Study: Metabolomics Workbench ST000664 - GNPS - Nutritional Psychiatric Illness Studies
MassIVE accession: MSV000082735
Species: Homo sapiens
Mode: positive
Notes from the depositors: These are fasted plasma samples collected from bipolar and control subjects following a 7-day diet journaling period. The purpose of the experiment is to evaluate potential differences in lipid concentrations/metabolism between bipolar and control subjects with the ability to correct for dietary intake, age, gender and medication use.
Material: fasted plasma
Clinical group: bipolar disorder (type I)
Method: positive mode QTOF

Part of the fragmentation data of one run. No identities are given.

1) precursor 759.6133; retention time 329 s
124.9987|10
184.0737|489
185.0764|26
699.5223|10
699.5560|12
701.5581|999

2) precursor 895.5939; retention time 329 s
184.0729|211
683.5443|19
701.5561|999
723.5463|23
724.5556|10
895.5927|197

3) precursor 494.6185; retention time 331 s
95.1181|12
187.0327|286
195.0377|67
270.2267|60
368.3448|70
371.0380|93
431.3846|50
453.3100|26
453.3378|999
453.3956|77
477.2938|44

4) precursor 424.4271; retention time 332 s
59.0626|999
59.0847|20
133.0873|18
133.0917|29
149.0247|13
153.0024|39
230.2594|75
239.1496|204
389.3889|10
407.1661|32
407.3372|32
407.3575|16

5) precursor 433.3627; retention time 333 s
71.0874|25
97.1024|21
127.0709|20
138.0694|27
166.0623|56
166.0914|16
167.0697|82
168.0734|62
169.0741|41
195.0391|28
238.9989|27
275.1662|15
306.3286|16
307.2992|40
324.3340|44
377.2945|20
387.3530|18
398.3730|301
405.3675|22
415.3509|22
416.3789|244
433.3638|999

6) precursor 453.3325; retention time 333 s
59.0663|5
88.0810|5
187.0355|215
210.1929|8
217.0197|17
239.1458|7
240.1520|18
259.0644|84
259.1171|7
259.1773|11
379.2887|14
435.3769|63
435.3908|33
453.3358|999

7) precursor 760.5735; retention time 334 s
124.9993|8
184.0739|263
185.0771|26
186.0755|8
431.3457|9
505.1064|5
619.4947|19
700.5380|15
701.5606|10
702.3658|6
702.5631|129
711.5370|8
712.5339|6
724.5389|9
724.5761|18
742.5154|14
760.5845|999

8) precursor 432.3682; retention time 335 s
57.0722|22
71.0868|33
81.0719|17
83.0874|16
85.1024|20
95.0856|29
97.1018|15
109.1012|15
123.1174|17
137.1345|16
165.0556|18
166.0616|22
167.0726|29
168.0740|16
195.0367|14
207.0990|13
305.3227|43
323.3316|184
341.3421|70
396.0996|14
397.3679|999
415.3787|599

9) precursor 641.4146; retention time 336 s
116.9684|64
166.1021|11
195.0356|999
196.0370|12
253.0959|18
371.0549|110
389.0678|48
565.0835|22
641.4173|119

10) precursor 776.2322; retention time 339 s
125.0007|95
184.0716|999
185.0783|240
186.0784|74
223.0661|171
267.0034|258
281.0534|416
297.0838|167
299.0651|106
341.0194|318
355.0713|630
371.1054|575
429.0858|280
429.1019|131
445.1263|443
503.1059|325
593.4311|74
593.4526|82
593.4853|99
717.4399|255
741.2037|213
776.2234|884

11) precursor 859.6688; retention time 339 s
184.0721|102
283.0269|6
413.2576|13
413.2688|32
625.5197|32
711.5416|10
777.5412|16
799.5295|31
801.5160|6
841.6590|19
842.5331|22
856.8841|6
859.6643|999

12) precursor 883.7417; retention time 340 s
184.0726|198
437.3618|253
469.3650|664
689.5564|999
711.5463|32
723.5274|15
798.5490|24
824.5873|22
825.5874|21
883.7389|165

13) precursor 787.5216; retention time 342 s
184.0733|999
185.0763|174
195.0337|40
237.0853|220
310.3113|56
444.2199|193
503.2959|132
601.5251|100
602.5203|167
624.4262|45
638.4149|34
646.5156|58
668.4272|284
711.5594|48
728.4093|37
728.4495|55
728.4779|37
728.5084|64
729.5283|211
729.5868|177
770.4924|38
780.5529|38

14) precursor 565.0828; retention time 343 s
116.9682|30
195.0359|235
268.9496|21
310.9959|44
329.0058|108
353.0417|16
353.0612|14
371.0543|999
565.0854|77

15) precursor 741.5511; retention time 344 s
86.0972|5
184.0732|20
552.5103|33
558.4833|150
569.4654|9
600.4976|17
682.4771|256
693.4476|7
723.5524|5
724.5144|15
730.5249|14
730.5529|31
739.2014|9
741.5468|999

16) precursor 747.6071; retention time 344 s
86.0966|8
124.9980|8
184.0733|409
195.0351|36
196.0371|13
197.0427|9
437.3352|8
465.3397|35
465.3575|20
644.4306|8
650.4431|8
689.5592|479
689.6024|23
693.4390|8
697.8613|8
711.5492|11
729.5724|19
729.5923|21
730.5292|19
741.5479|13
742.5566|18
747.5999|999

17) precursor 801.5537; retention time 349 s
184.0731|856
185.0768|104
219.1743|999
730.5286|45
742.4526|39
743.5348|110
784.5259|176
798.9760|36

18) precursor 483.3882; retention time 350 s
59.0595|16
89.0630|6
117.0368|231
143.0766|12
195.0325|29
199.1180|50
267.2703|17
283.1723|12
284.1823|43
409.3378|82
409.3673|10
427.3648|28
483.3892|999

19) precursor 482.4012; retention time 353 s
89.0590|100
133.0848|113
177.1123|47
195.1276|16
225.0721|18
283.1778|710
465.3703|223
465.3846|38
482.4073|999

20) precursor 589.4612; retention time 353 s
59.0629|151
201.0445|36
355.0283|17
395.0703|151
572.4304|77
589.4553|999

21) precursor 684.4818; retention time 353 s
59.0620|15
119.0871|220
195.0360|46
221.0885|15
253.2527|11
256.0161|669
341.0067|117
399.3043|53
429.0837|69
429.1086|41
533.3814|61
533.4156|46
546.2681|31
643.2621|17
643.2903|76
643.3140|25
667.4229|257
667.4611|999
684.4774|197

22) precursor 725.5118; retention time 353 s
59.0623|21
502.4968|32
542.4902|697
665.6721|21
666.4813|999
723.2223|27

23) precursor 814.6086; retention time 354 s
184.0736|126
756.5535|999
814.6075|174

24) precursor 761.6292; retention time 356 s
184.0739|312
685.5652|13
703.5750|999
761.6259|137

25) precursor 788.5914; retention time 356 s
184.0734|724
594.4899|18
603.5327|166
647.4792|19
647.5085|50
730.5370|999
770.6162|26
786.1002|19

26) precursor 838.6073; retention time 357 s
184.0737|119
780.5535|999
838.6058|150

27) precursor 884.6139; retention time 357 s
184.0716|27
304.0146|25
544.3526|34
619.4635|64
666.4680|21
667.4832|5
690.5534|35
743.4549|17
764.4370|23
765.4812|17
802.5388|210
808.5838|15
823.5304|41
824.5306|353
826.5908|72
884.6056|999

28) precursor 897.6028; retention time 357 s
184.0733|190
703.5752|999
897.6052|179

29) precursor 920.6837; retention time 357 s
543.4751|114
666.4553|19
666.4816|66
667.4759|94
667.4970|67
703.5538|19
725.5601|172
726.5568|999
844.6038|80
920.6855|192

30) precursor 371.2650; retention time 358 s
57.0734|16
71.0781|18
77.0386|12
86.1025|16
104.1061|23
116.9693|83
118.9186|72
136.9285|36
162.9453|249
180.9583|80
184.0778|42
195.0361|86
222.0235|31
239.1445|54
240.0222|87
264.2705|154
341.7311|48
353.2700|46
354.3764|52
362.2616|422
369.3871|27
371.2644|999

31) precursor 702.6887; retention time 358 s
86.0979|25
124.9978|23
184.0727|999
185.0742|43
185.0827|15
185.1008|15
503.3135|64
667.5231|28
685.5599|84

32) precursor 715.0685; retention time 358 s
86.0972|26
146.9830|17
184.0727|655
185.0705|12
185.0777|42
542.4885|288
543.4941|125
543.5242|37
573.5037|28
666.4851|454
667.4831|307
685.5161|35
686.5710|24
703.5765|945
704.5744|999
704.6406|24
715.0609|290

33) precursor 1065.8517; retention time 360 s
184.0723|128
542.4861|85
645.4922|29
666.4789|129
685.5651|17
701.2691|16
703.5764|999
704.5784|16
714.5624|16
725.5587|690
726.5825|79
769.4705|20
1065.8401|295

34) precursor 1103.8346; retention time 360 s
542.4762|26
542.5092|24
543.4875|16
666.4849|266
667.4830|29
703.5339|27
703.5679|123
705.5606|54
725.5526|999
726.5297|18
726.5608|270
778.5321|192
779.5305|136
802.5342|29
829.5801|39
1103.8340|808

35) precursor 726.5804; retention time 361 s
542.4940|102
543.4945|574
666.4839|109
667.4866|999

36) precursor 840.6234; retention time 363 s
184.0735|118
782.5684|999
840.6220|150

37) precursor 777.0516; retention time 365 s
86.0974|20
124.9999|31
184.0737|999
185.0759|21
542.4950|41
622.4901|19
645.4901|37
666.4859|66
725.5618|345
730.5327|22
756.5504|98
756.5821|25
762.5587|57
763.0487|32
769.4775|84
777.0451|143

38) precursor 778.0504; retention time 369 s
146.9812|71
184.0732|435
185.0753|84
542.4965|37
568.5078|122
573.4909|179
594.4869|33
595.4669|571
621.4822|181
666.4731|40
692.4979|247
719.4607|537
725.5502|52
725.5703|37
727.5577|27
745.4777|142
751.5721|999
752.5786|63
753.6012|30
756.5521|425
757.5867|45
778.0485|518

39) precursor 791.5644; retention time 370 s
111.0914|14
184.0736|125
185.0773|18
369.3524|309
370.3549|292
404.3885|97
405.3941|108
586.4927|11
595.4728|14
607.4709|16
608.4724|70
621.4819|20
650.5305|79
719.4755|13
732.4708|67
733.5538|157
745.4695|10
752.5596|11
778.5406|73
782.5717|171
783.5725|186
791.5551|999

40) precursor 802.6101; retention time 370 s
184.0728|158
597.4908|15
619.4688|157
743.4604|171
744.5535|999

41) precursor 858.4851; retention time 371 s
119.0868|84
184.0739|309
185.0752|58
387.1839|26
403.3557|32
413.2160|96
415.2115|72
427.2538|462
543.3598|36
573.3081|503
633.4250|37
673.4520|20
673.4775|33
675.4161|27
707.3805|844
713.4722|39
713.4960|84
766.5532|57
799.5374|37
800.5651|65
841.4519|284
858.4871|999

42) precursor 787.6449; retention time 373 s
184.0731|460
185.0791|36
186.0760|20
478.3326|16
604.4781|12
645.4871|17
646.4926|20
668.5012|36
705.4628|15
708.4440|12
711.5818|11
727.5732|170
728.4584|10
728.4829|11
729.5909|999
744.5545|17
745.5452|10
766.5285|10
770.5915|11

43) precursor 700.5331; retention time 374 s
119.0859|150
120.0890|68
121.0941|10
252.2684|25
256.2651|10
264.2690|335
282.2803|37
414.3277|17
415.3346|13
490.4995|23
502.4989|94
504.5121|25
520.5093|340
538.5173|44
548.4025|17
549.4026|22
563.3879|16
682.4727|27
682.5613|731
683.4796|999

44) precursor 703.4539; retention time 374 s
86.0984|11
125.0001|21
184.0739|999
685.5642|39
701.3163|18
703.4536|195

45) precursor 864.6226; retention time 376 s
184.0737|107
806.5678|999
864.6230|121

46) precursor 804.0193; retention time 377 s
86.0956|15
184.0734|799
185.0753|58
186.0812|20
621.4874|110
744.5667|24
745.4384|14
745.4785|79
745.5436|76
745.5665|62
779.5330|16
780.5641|24
781.5616|32
782.5669|846
783.5706|999
784.5656|303
784.5944|128

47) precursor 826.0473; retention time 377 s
86.1009|19
124.9995|20
184.0733|254
186.0708|14
419.2588|21
478.3303|86
479.3488|22
496.3390|56
514.7906|23
550.3293|123
623.4773|25
623.5015|25
624.4962|25
697.9273|50
767.5765|42
768.5700|28
806.5676|654
806.6185|29
807.5541|76
807.5809|58
808.5854|51
826.0462|999

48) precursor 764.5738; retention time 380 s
184.0733|27
313.2739|13
579.5336|227
623.5017|999

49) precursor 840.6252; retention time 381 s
184.0733|127
782.5672|999
840.6187|146

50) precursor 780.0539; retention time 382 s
184.0734|513
185.0762|74
575.5081|17
597.4846|58
721.4780|72
758.5682|683
759.5723|999
760.5745|469
761.5733|11

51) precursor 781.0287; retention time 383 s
86.0966|33
146.9817|159
184.0730|845
185.0764|129
186.0782|52
465.2436|40
575.5023|304
576.5072|56
597.4854|882
598.4868|280
721.4770|999
722.4811|399
745.4678|37
758.5693|459
759.5721|649
760.5743|812
761.5775|421
762.5822|132
778.0165|36
781.0296|31

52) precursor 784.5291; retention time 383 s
86.0977|16
125.0000|35
184.0734|999
185.0766|402
186.0782|159
782.0638|65

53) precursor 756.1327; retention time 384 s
125.0024|26
184.0732|999
185.0733|14
732.5524|28
734.5439|28
754.5247|43

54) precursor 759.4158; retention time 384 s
86.0981|42
125.0006|96
166.0632|16
184.0738|999
184.8508|24
184.9638|59
185.0765|321
479.3344|12
496.3395|32
497.3437|41
502.3307|11
503.3331|18
576.5080|24
757.1418|156

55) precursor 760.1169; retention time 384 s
86.0981|34
125.0005|68
166.0633|11
184.0738|999
185.0768|344
186.0785|59
497.3433|16
757.1360|38
758.1340|22

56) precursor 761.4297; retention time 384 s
124.9999|30
184.0742|999
185.0768|418
186.0784|300
187.0811|40
759.1328|38

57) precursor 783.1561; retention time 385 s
86.0976|25
125.0009|42
184.0740|999
185.0769|98
496.3424|13
780.0556|18
781.0650|19

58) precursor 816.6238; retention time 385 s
184.0737|143
758.5694|999
816.6245|140

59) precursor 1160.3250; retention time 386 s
184.0736|111
575.4979|26
597.4841|16
621.4924|20
721.4734|51
721.4985|24
745.4656|30
758.5720|803
759.5596|45
759.5847|49
760.6052|15
768.6095|23
770.5766|70
780.5526|999
781.5554|196
782.5710|293
782.6129|31
783.5615|16
783.5841|21
804.5475|457
805.5619|54
1160.3419|465

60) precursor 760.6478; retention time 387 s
86.0975|33
124.9999|69
184.0731|999
185.0759|581
186.0775|324
497.3434|23
498.3467|21
577.5076|16
758.1333|138

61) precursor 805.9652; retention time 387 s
124.9989|21
184.0733|999
185.0764|35
186.0792|16
622.4829|116
623.4963|12
745.4774|12
746.4792|91
758.5710|62
759.5712|67
760.5778|74
761.5774|18
780.5585|24
781.5464|19
782.5747|54
783.5748|77
784.5844|203
785.5852|192
786.5786|15
786.6173|21
803.9691|18
804.0192|19

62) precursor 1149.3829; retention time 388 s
184.0729|88
721.4739|16
722.4808|14
758.5684|999
759.5688|207
760.5740|40
780.5475|192
781.5517|170
782.5668|482
783.5741|37

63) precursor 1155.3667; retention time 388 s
184.0732|72
758.5695|999
759.5723|906
760.5737|271
